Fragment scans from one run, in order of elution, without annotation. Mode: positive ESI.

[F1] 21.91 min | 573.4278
TOP, >50%: 109.1016 376.4107 87.0640 71.0270

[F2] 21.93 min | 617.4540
TOP, >50%: 86.0970 | HIGH, 20-50%: 162.0553 311.3647 160.1650

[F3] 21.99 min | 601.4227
TOP, >50%: 89.0600 81.0704 235.0955 550.8650 155.8209 | HIGH, 20-50%: 496.8353 57.0708 54.0675

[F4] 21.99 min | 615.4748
TOP, >50%: 247.1295 335.1521 95.0857 | HIGH, 20-50%: 84.9118 89.0604 57.0706 86.0971 393.9218 157.0234 85.1016 196.8676 122.8596

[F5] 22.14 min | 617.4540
TOP, >50%: 86.0968 | HIGH, 20-50%: 400.9208 198.9749 149.9374

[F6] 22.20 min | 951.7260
TOP, >50%: 227.1988 543.1230 949.4176 531.4957 458.8264 69.0342 268.2767

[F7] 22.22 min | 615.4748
TOP, >50%: 89.0604 84.9121 57.0708 278.0366 | HIGH, 20-50%: 479.8714 329.8744 54.9115 211.8155 279.0057

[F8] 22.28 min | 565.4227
TOP, >50%: 57.0707 310.3088 282.2789 109.1014 95.0857 85.1016 | HIGH, 20-50%: 67.0550 87.0442 411.3418 414.0213 83.0863 71.0861 81.0707

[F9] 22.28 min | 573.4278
TOP, >50%: 283.2740 319.2739 295.1988 54.0008

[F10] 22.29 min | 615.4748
TOP, >50%: 89.0600 84.9118 | HIGH, 20-50%: 133.0854 415.2804 238.9815 295.3484 158.2031 164.0975 165.8846 328.2052

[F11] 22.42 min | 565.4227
TOP, >50%: 57.0708 71.0864 282.2789 109.1016 310.3091 81.0705 95.0859 85.1018 | HIGH, 20-50%: 443.5202 69.0707 521.0070 92.0333

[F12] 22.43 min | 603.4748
TOP, >50%: 95.0860 69.0705 83.0860 67.0550 81.0705 | HIGH, 20-50%: 71.0861 97.1012 181.8746 156.1346 55.0550 109.1008 136.1194

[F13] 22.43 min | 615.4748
TOP, >50%: 89.0601 490.3849 84.9116 56.9737 521.1097

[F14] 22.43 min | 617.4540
TOP, >50%: 86.0970 | HIGH, 20-50%: 510.8369 73.0293 344.3699 274.2555

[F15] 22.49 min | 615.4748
TOP, >50%: 57.0706 89.0602 133.0862 138.8545 84.9117 203.1293 496.1533

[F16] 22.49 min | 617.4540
TOP, >50%: 86.0969 | HIGH, 20-50%: 209.9760 583.8572 153.9529 85.8775 392.7948 119.8441 50.9572

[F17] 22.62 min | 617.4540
TOP, >50%: 86.0969 225.7551 214.8913 583.5257

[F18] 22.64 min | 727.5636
TOP, >50%: 359.2186 | MID, 5-20%: 341.2085 191.0671 727.5582 95.0859 193.0839 67.0550 227.8626 57.0707 | LOW, <5%: 147.1166 71.0863 81.0705 93.0703 94.0323 182.9325 104.1068

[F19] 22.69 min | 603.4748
TOP, >50%: 95.0858 69.0704 109.1016 107.0856 55.0550 | HIGH, 20-50%: 81.0703 194.2039

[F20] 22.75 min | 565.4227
TOP, >50%: 282.2780 57.0708 310.3113 95.0860 71.0864 | HIGH, 20-50%: 380.4350 81.0708 366.9360 93.1299 66.0160 57.9610

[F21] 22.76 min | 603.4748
TOP, >50%: 81.0703 95.0863 69.0706 83.0859 55.0551 | HIGH, 20-50%: 462.1437 51.0663 569.9599 135.1169

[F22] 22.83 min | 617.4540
TOP, >50%: 86.0967 | HIGH, 20-50%: 418.6844 95.0857 111.8773

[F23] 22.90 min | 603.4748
TOP, >50%: 69.0707 95.0859 417.9378 83.0865 121.1020 81.0705 312.1164 | HIGH, 20-50%: 55.0550 264.8224

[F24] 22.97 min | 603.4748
TOP, >50%: 67.0549 109.1008 81.0704 97.1010 95.0859 55.0550 83.0862 69.0705 | HIGH, 20-50%: 75.9011 127.1585

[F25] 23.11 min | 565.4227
TOP, >50%: 57.0708 282.2786 85.1014 310.3097 | HIGH, 20-50%: 467.3908 140.9954

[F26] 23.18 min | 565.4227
TOP, >50%: 310.3111 282.2788 57.0706 95.0860 81.0704 71.0863 532.9582 367.4259 | HIGH, 20-50%: 88.9833

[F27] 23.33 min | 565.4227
TOP, >50%: 282.2790 310.3103 57.0707 71.0864 81.0706 95.0856 | HIGH, 20-50%: 109.1015 83.0858 209.0325 498.7542 69.0704 114.9835 75.9788

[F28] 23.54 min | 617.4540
TOP, >50%: 55.0186 | HIGH, 20-50%: 143.0163 86.0970 89.0060 571.5978 57.0706 593.4744 151.0466 465.4988 279.0638

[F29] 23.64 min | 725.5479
TOP, >50%: 60.0564 | MID, 5-20%: 294.7303 227.8980 586.8818 353.9634 425.0150 116.0950 77.9694

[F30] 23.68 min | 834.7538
TOP, >50%: 91.0580 95.0858 83.0861 67.0550 | HIGH, 20-50%: 109.1012 605.6583 69.0711 656.0823 305.2924 184.0734 289.9980 168.0568 398.8900 71.0861 59.9392

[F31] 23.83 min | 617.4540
TOP, >50%: 247.1302 | HIGH, 20-50%: 95.0859 81.0703 571.7818 57.0710 121.9215 512.2319 516.7147 254.2676 86.0965 248.1322 109.1018

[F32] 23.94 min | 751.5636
TOP, >50%: 86.0969 | MID, 5-20%: 87.1002 227.7451 | LOW, <5%: 69.0704 665.7655 156.1919 439.1750 347.6837 296.6863

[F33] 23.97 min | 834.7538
TOP, >50%: 91.0579 81.0704 | HIGH, 20-50%: 681.3003 184.0735 748.8156 489.2441 227.0309 135.8236 610.2743 162.0710 438.4933 71.0865 63.0864 95.0863

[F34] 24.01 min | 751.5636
TOP, >50%: 86.0969 | MID, 5-20%: 87.1000 227.7524 569.5670 175.0685 570.4874 364.0004 | LOW, <5%: 55.9478 147.1169

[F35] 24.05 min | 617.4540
TOP, >50%: 589.0713 237.2991 323.0674 141.9639 216.8963

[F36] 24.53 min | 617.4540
TOP, >50%: 71.3077 | MID, 5-20%: 97.7039 97.7097 64.8725 73.2673 603.1445 90.6312 177.3214

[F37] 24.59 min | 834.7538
TOP, >50%: 91.0579 184.0727 85.1006 71.0862 177.0004 387.4370 | HIGH, 20-50%: 97.1021 73.0841

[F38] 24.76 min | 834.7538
TOP, >50%: 91.0581 184.0732 309.7486 620.6299 | HIGH, 20-50%: 234.2193

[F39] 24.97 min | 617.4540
TOP, >50%: 534.5345 451.9664 101.9995 426.1948 78.0023

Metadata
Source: Homo sapiens
Instrument: Q Exactive Plus
Extract: MTBE/methanol
Material: blood plasma
Clinical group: lean, no diabetes
Project: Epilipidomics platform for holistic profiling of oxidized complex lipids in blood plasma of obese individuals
